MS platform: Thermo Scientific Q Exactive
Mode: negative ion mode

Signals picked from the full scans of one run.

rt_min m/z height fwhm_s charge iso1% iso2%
12.25 204.970 6.2e4 89 - - -
12.26 105.955 3.1e4 11 - - -
12.28 140.964 1.7e5 6 - - -
12.29 273.134 3.5e4 187 - - -
12.29 217.108 3.2e4 19 - - -
12.34 291.145 3.6e4 199 - - -
12.35 179.038 2.0e5 70 - - -
12.35 140.963 1.8e5 13 - - -
12.36 217.108 3.1e4 6 - - -
12.37 156.998 8.4e4 5 - - -
12.37 277.129 5.9e4 175 - - -
12.38 154.940 3.1e4 18 - - -
12.40 83.001 4.7e4 18 - - -
12.42 217.108 3.4e4 10 - - -
12.42 105.955 3.4e4 4 - - -
12.44 282.958 8.3e4 138 - - -
12.45 83.049 4.5e4 39 - - -
12.50 141.071 2.1e5 13 1 5 -
12.50 289.129 3.1e4 181 - - -
12.51 97.000 4.9e4 18 - - -
12.51 155.064 3.1e4 18 - - -
12.53 115.004 3.9e4 84 - - -
12.55 140.963 2.0e5 2 - - -
12.55 156.998 9.0e4 9 - - -
12.55 96.939 4.8e4 6 - - -
12.55 83.001 4.4e4 6 - - -
12.58 105.955 3.7e4 14 - - -
12.59 180.923 4.0e4 109 - - -
12.62 314.946 3.4e4 43 - - -
12.64 260.976 8.7e4 302 - - -
12.64 202.026 5.8e4 51 - - -
12.65 140.963 2.1e5 12 - - -
12.65 224.803 4.1e4 27 - - -
12.65 154.940 3.1e4 21 - - -
12.66 156.998 9.3e4 7 - - -
12.66 181.009 7.2e4 122 - - -
12.69 218.006 7.9e4 136 - - -
12.69 134.866 5.8e4 72 - - -
12.70 141.071 2.0e5 15 - - -
12.71 132.868 1.3e5 86 - - -
12.71 134.865 7.2e4 108 - - -
12.72 223.020 1.7e5 166 - - -
12.73 83.049 4.0e4 24 - - -
12.73 217.108 3.2e4 16 - - -
12.74 136.863 3.6e4 18 - - -
12.75 143.991 6.6e4 97 - - -
12.75 299.006 3.8e4 34 - - -
12.75 132.982 3.2e4 41 - - -
12.77 142.996 3.2e4 35 - - -
12.79 96.939 4.3e4 12 - - -
12.79 83.001 3.6e4 21 - - -
12.80 140.963 1.9e5 10 - - -
12.80 83.001 4.3e4 21 - - -
12.80 116.973 3.7e4 24 - - -
12.80 120.987 3.1e4 32 - - -
12.81 246.981 6.7e4 81 - - -
12.82 161.045 1.0e5 48 - - -
12.85 140.964 1.5e5 5 - - -
12.85 141.071 1.4e5 11 - - -
12.85 105.955 3.5e4 4 - - -
12.87 99.006 2.5e5 166 - - -
12.88 103.004 2.9e5 30 1 4 -
12.88 115.004 6.3e4 26 - - -
12.88 177.040 5.0e4 24 - - -
12.89 203.056 5.6e4 19 - - -
12.89 98.972 5.5e4 8 - - -
12.91 148.033 3.5e4 16 - - -
12.92 133.014 3.3e5 17 1 6 -
12.92 189.040 5.1e4 12 - - -
12.92 240.871 3.5e4 11 - - -
12.92 163.025 3.4e4 13 - - -
12.94 175.025 6.0e4 8 - - -
12.97 116.035 1.2e5 2 - - -
12.97 130.051 8.3e4 2 - - -
12.97 269.212 6.8e4 3 - - -
12.97 92.034 5.8e4 2 - - -
12.97 144.067 5.3e4 2 - - -
12.97 118.051 4.3e4 4 - - -
12.97 158.082 3.6e4 11 - - -
12.97 77.015 3.4e4 3 - - -
12.97 205.035 3.4e4 17 - - -
12.97 98.956 3.2e4 7 - - -
12.98 140.963 1.4e5 7 - - -
12.98 196.902 4.1e4 12 - - -
12.99 196.904 3.2e4 11 - - -
13.00 134.895 2.3e5 10 - - -
13.00 136.892 6.9e4 11 - - -
13.00 272.883 4.8e4 11 - - -
13.01 158.939 3.1e5 10 - - -
13.01 195.906 3.0e5 10 1 8 -
13.01 99.926 1.8e5 49 - - -
13.01 117.929 1.5e5 10 - - -
13.01 160.935 1.2e5 10 - - -
13.01 236.953 9.5e4 11 - - -
13.01 143.915 9.4e4 56 - - -
13.01 196.895 9.3e4 12 - - -
13.01 192.911 9.2e4 10 - - -
13.01 115.921 6.9e4 11 - - -
13.01 159.939 6.5e4 9 - - -
13.01 114.934 6.3e4 10 - - -
13.01 196.976 5.1e4 9 - - -
13.02 505.988 6.5e4 18 - - -
13.02 255.196 3.1e4 19 - - -
13.03 140.964 1.4e5 6 - - -
13.03 96.939 7.9e4 7 - - -
13.04 173.009 3.1e4 23 - - -
13.05 111.009 2.2e5 27 - - -
13.05 194.030 8.9e4 19 - - -
13.05 97.000 7.7e4 11 - - -
13.05 132.924 3.4e4 9 - - -
13.07 294.993 1.0e5 23 - - -
13.08 96.939 8.7e4 6 - - -
13.08 98.974 4.7e4 45 - - -
13.09 174.947 3.0e5 46 - - -
13.09 336.887 3.6e4 26 - - -
13.10 176.936 7.7e4 27 - - -
13.11 156.998 1.2e5 32 - - -
13.11 97.000 8.5e4 11 - - -
13.11 155.063 4.0e4 38 - - -
13.11 78.981 3.2e4 29 - - -
13.12 194.946 1.7e5 28 - - -
13.13 184.098 6.5e4 48 - - -
13.14 198.918 3.6e4 27 - - -
13.17 96.939 8.0e4 7 - - -
13.17 83.001 3.6e4 7 - - -
13.17 78.936 3.2e4 36 - - -
13.21 159.965 6.2e4 25 - - -
13.24 141.071 1.3e5 3 - - -
13.26 140.963 1.5e5 9 - - -
13.29 96.939 6.7e4 4 - - -
13.32 74.024 2.0e5 52 - - -
13.32 141.071 1.3e5 3 - - -
13.32 102.056 6.6e4 41 - - -
13.32 88.040 4.5e4 61 - - -
13.42 171.139 1.1e5 531 - - -
13.42 154.940 4.3e4 7 - - -
13.46 155.064 4.1e4 12 - - -
13.46 121.072 3.1e4 49 - - -
13.51 143.108 1.5e5 152 - - -
13.53 115.077 1.5e5 542 - - -
13.57 140.963 1.5e5 11 - - -
13.57 154.940 4.2e4 32 - - -
13.66 140.963 1.5e5 13 - - -
13.66 96.939 5.0e4 10 - - -
13.70 140.964 5.1e4 4 - - -
13.71 141.071 1.5e5 16 - - -
13.71 97.000 5.0e4 15 - - -
13.82 141.071 1.3e5 4 - - -
13.85 193.026 3.7e4 6 - - -
13.86 83.049 3.7e4 27 - - -
13.92 96.939 4.6e4 13 - - -
13.92 83.001 3.6e4 13 - - -
13.93 140.963 1.4e5 10 - - -
13.94 193.026 3.7e4 6 - - -
13.96 176.984 4.2e4 144 - - -
13.99 199.170 1.4e5 154 - - -
14.00 155.064 4.3e4 14 - - -
14.03 140.963 1.5e5 4 - - -
14.06 97.000 4.3e4 9 - - -
14.06 155.063 4.2e4 9 - - -
14.07 96.939 3.2e4 4 - - -
14.10 141.071 1.5e5 21 - - -
14.10 269.212 1.2e5 3 - - -
14.10 271.228 3.9e4 4 - - -
14.10 193.026 3.8e4 3 - - -
14.10 83.049 3.6e4 9 - - -
14.14 140.963 1.5e5 4 - - -
14.14 154.939 4.1e4 5 - - -
14.14 83.001 3.5e4 4 - - -
14.18 141.071 1.1e5 6 - - -
14.18 97.001 3.1e4 6 - - -
14.18 155.064 3.1e4 6 - - -
14.19 140.964 1.5e5 4 - - -
14.19 154.940 4.2e4 6 - - -
14.19 96.939 4.1e4 6 - - -
14.20 157.123 1.9e5 526 - - -
14.20 129.092 7.7e4 152 - - -
14.21 115.004 3.1e4 50 - - -
14.32 141.071 1.4e5 3 - - -
14.32 97.000 3.7e4 7 - - -
14.32 105.955 3.1e4 16 - - -
14.39 140.963 1.5e5 14 - - -
14.40 124.052 8.2e4 3 - - -
14.40 158.082 5.3e4 3 - - -
14.40 255.197 4.1e4 3 - - -
14.40 83.001 3.6e4 13 - - -
14.45 141.071 1.4e5 8 - - -
14.45 155.063 3.8e4 6 - - -
14.45 97.000 3.7e4 7 - - -
14.45 83.049 3.1e4 7 - - -
14.47 154.940 4.2e4 13 - - -
14.47 96.939 3.9e4 13 - - -
14.47 94.951 3.1e4 14 - - -
14.55 141.071 1.4e5 8 - - -
14.55 155.064 3.7e4 4 - - -
14.55 97.001 3.3e4 4 - - -
14.58 140.963 1.5e5 6 - - -
14.58 154.940 4.2e4 18 - - -
14.58 83.001 3.5e4 18 - - -
14.59 96.939 3.8e4 18 - - -
14.66 141.071 1.2e5 4 - - -
14.67 143.991 5.2e4 129 - - -
14.77 141.070 1.5e5 12 - - -
14.84 140.963 1.5e5 6 - - -
14.87 155.064 3.9e4 8 - - -
14.87 97.000 3.4e4 8 - - -
14.89 140.963 1.5e5 8 - - -
14.90 204.970 5.8e4 128 - - -
14.96 280.957 3.7e4 142 - - -
15.01 198.954 7.3e4 176 - - -
15.02 156.998 1.4e5 126 - - -
15.03 276.931 3.2e4 122 - - -
15.11 141.071 1.4e5 15 - - -
15.16 141.071 1.4e5 4 - - -
15.18 154.940 4.0e4 10 - - -
15.18 96.939 3.6e4 9 - - -
15.18 83.001 3.4e4 10 - - -
15.19 340.924 3.2e4 127 - - -
15.23 140.964 5.2e4 3 - - -
15.23 155.063 4.1e4 9 - - -
15.23 95.010 3.0e4 9 - - -
15.26 140.963 1.5e5 16 - - -
15.27 217.108 3.3e4 78 - - -
15.29 193.026 3.3e4 6 - - -
15.33 246.981 5.1e4 105 - - -
15.34 156.998 1.1e5 2 - - -
15.34 174.955 4.2e4 129 - - -
15.35 193.026 3.8e4 5 - - -
15.36 115.004 5.4e4 9 - - -
15.38 140.964 1.4e5 2 - - -
15.39 97.000 4.6e4 6 - - -
15.39 105.955 3.8e4 20 - - -
15.40 141.071 1.5e5 7 - - -
15.40 272.883 4.6e4 19 - - -
15.40 155.064 3.7e4 10 - - -
15.40 121.073 3.1e4 11 - - -
15.41 132.868 2.1e5 14 - - -
15.41 134.865 1.4e5 12 - - -
15.41 224.803 8.8e4 10 - - -
15.41 134.866 7.6e4 13 - - -
15.41 205.072 5.9e4 19 - - -
15.41 136.863 5.4e4 9 - - -
15.41 189.040 4.3e4 12 - - -
15.41 189.077 3.6e4 33 - - -
15.42 127.897 1.9e5 21 - - -
15.42 116.935 1.3e5 33 - - -
15.42 203.056 4.8e4 22 - - -
15.43 140.963 1.7e5 7 - - -
15.43 175.061 8.7e4 22 - - -
15.43 226.801 4.0e4 8 - - -
15.43 217.108 3.1e4 6 - - -
15.44 196.994 6.4e4 91 - - -
15.44 213.015 5.4e4 359 - - -
15.45 74.024 2.1e5 23 - - -
15.46 269.212 1.5e5 5 - - -
15.46 297.243 1.2e5 5 - - -
15.46 213.150 1.1e5 5 - - -
15.46 224.165 1.1e5 2 - - -
15.46 271.228 1.1e5 2 - - -
15.46 221.155 9.0e4 3 - - -
15.46 352.213 8.1e4 4 - - -
15.46 165.078 6.5e4 6 - - -
15.46 255.197 6.0e4 6 - - -
15.46 215.051 5.1e4 8 - - -
15.46 155.108 3.5e4 16 - - -
15.46 241.108 3.3e4 23 - - -
15.47 218.006 8.9e4 22 - - -
15.47 99.009 6.1e4 24 - - -
15.47 299.006 3.3e4 14 - - -
15.47 305.023 3.2e4 6 - - -
15.48 141.070 2.1e5 12 - - -
15.48 127.997 6.6e4 11 - - -
15.48 104.035 3.3e4 4 - - -
15.48 148.044 3.3e4 14 - - -
15.49 184.098 1.1e5 17 - - -
15.49 314.946 4.1e4 18 - - -
15.50 128.035 3.4e5 7 - - -
15.50 130.051 3.3e5 4 - - -
15.50 144.066 3.0e5 2 - - -
15.50 131.071 2.9e5 4 - - -
15.50 185.082 2.6e5 17 - - -
15.50 92.034 2.6e5 4 - - -
15.50 112.041 2.4e5 4 - - -
15.50 92.975 2.4e5 4 - - -
15.50 159.066 2.4e5 12 - - -
15.50 158.082 2.4e5 2 - - -
15.50 171.066 2.3e5 5 - - -
15.50 84.028 2.0e5 25 - - -
15.50 126.056 1.9e5 6 - - -
15.50 118.051 1.7e5 4 - - -
15.50 99.047 1.6e5 2 - - -
15.50 157.050 1.5e5 10 - - -
15.50 123.056 1.4e5 20 - - -
15.50 172.098 1.4e5 2 - - -
15.50 145.087 1.3e5 5 - - -
15.50 116.973 1.3e5 4 - - -
15.50 131.035 1.3e5 16 - - -
15.50 173.082 1.3e5 10 - - -
15.50 72.993 1.3e5 4 - - -
15.50 137.036 1.2e5 7 - - -
15.50 127.015 1.2e5 2 - - -
15.50 100.004 1.1e5 4 - - -
15.50 136.040 1.0e5 15 - - -
15.50 159.103 1.0e5 5 - - -
15.50 164.072 9.9e4 16 - - -
15.50 156.997 9.8e4 10 - - -
15.50 124.040 9.5e4 5 - - -
15.50 125.055 8.8e4 3 - - -
15.50 122.025 8.3e4 10 - - -
15.50 88.004 8.3e4 13 - - -
15.50 110.025 8.0e4 5 - - -
15.50 83.049 7.9e4 5 - - -
15.50 173.118 7.8e4 5 - - -
15.50 94.972 7.6e4 4 - - -
15.50 131.091 7.6e4 18 - - -
15.50 102.020 7.3e4 4 - - -
15.50 112.999 7.3e4 4 - - -
15.50 196.073 7.0e4 4 - - -
15.50 127.077 6.8e4 9 - - -
15.50 125.036 6.8e4 12 - - -
15.50 128.072 6.5e4 4 - - -
15.50 151.051 6.3e4 17 - - -
15.50 110.036 6.3e4 18 - - -
15.50 197.082 5.8e4 4 - - -
15.50 83.001 5.8e4 20 - - -
15.50 125.061 5.8e4 7 - - -
15.50 142.051 5.8e4 9 - - -
15.50 141.030 5.5e4 5 - - -
15.50 169.051 5.5e4 5 - - -
15.50 187.134 5.4e4 5 - - -
15.50 165.067 5.3e4 15 - - -
15.50 112.015 5.2e4 4 - - -
15.50 219.087 5.1e4 34 - - -
15.50 137.072 5.0e4 7 - - -
15.50 166.087 5.0e4 4 - - -
15.50 109.030 4.9e4 3 - - -
15.50 122.061 4.8e4 14 - - -
15.50 139.020 4.6e4 6 - - -
15.50 152.046 4.5e4 4 - - -
15.50 138.067 4.4e4 12 - - -
15.50 201.150 4.3e4 4 - - -
15.50 139.051 4.1e4 18 - - -
15.50 132.057 4.1e4 4 - - -
15.50 213.113 4.1e4 7 - - -
15.50 163.040 4.0e4 14 - - -
15.50 152.072 3.9e4 5 - - -
15.50 227.165 3.7e4 6 - - -
15.50 138.056 3.7e4 6 - - -
15.50 140.072 3.6e4 13 - - -
15.50 156.067 3.6e4 13 - - -
15.50 147.066 3.6e4 6 - - -
15.50 154.087 3.6e4 13 - - -
15.50 227.129 3.5e4 13 - - -
15.50 239.129 3.5e4 20 - - -
15.50 92.025 3.5e4 19 - - -
15.50 153.067 3.4e4 26 - - -
15.50 225.113 3.4e4 15 - - -
15.50 140.035 3.3e4 15 - - -
15.50 155.046 3.2e4 21 - - -
15.51 140.964 1.3e5 7 - - -
15.52 174.992 1.8e5 27 - - -
15.53 191.056 7.9e4 31 - - -
15.53 217.836 5.3e4 16 - - -
15.54 215.838 1.2e5 16 - - -
15.55 115.004 5.5e4 15 - - -
15.56 96.976 2.0e5 12 - - -
15.56 143.916 1.0e5 7 - - -
15.56 98.972 8.4e4 6 - - -
15.56 179.056 7.5e4 12 - - -
15.56 198.918 7.3e4 10 - - -
15.56 205.035 6.2e4 8 - - -
15.56 298.931 5.7e4 18 - - -
15.56 173.009 5.6e4 54 - - -
15.56 254.959 5.0e4 9 - - -
15.56 175.025 3.5e4 41 - - -
15.56 219.051 3.3e4 15 - - -
15.56 276.895 3.2e4 25 - - -
15.57 216.928 3.1e5 10 - - -
15.57 194.030 2.0e5 18 1 20 13
15.57 99.926 1.8e5 7 - - -
15.57 117.929 1.7e5 6 - - -
15.57 163.025 9.4e4 10 - - -
15.57 177.040 5.2e4 22 - - -
15.57 434.864 4.4e4 6 - - -
15.57 154.941 3.6e4 4 - - -
15.57 135.895 3.2e4 5 - - -
15.58 134.895 3.2e5 6 - - -
15.58 158.939 1.9e5 8 - - -
15.58 314.905 1.3e5 8 - - -
15.58 197.895 1.3e5 4 - - -
15.58 336.887 8.7e4 9 - - -
15.58 114.934 7.2e4 6 - - -
15.58 178.884 7.1e4 4 - - -
15.58 174.937 4.0e4 21 - - -
15.58 161.914 3.7e4 8 - - -
15.58 140.977 3.6e4 10 - - -
15.59 274.872 1.7e5 5 - - -
15.59 292.923 1.2e5 5 - - -
15.59 136.892 1.1e5 5 - - -
15.59 120.038 8.3e4 4 - - -
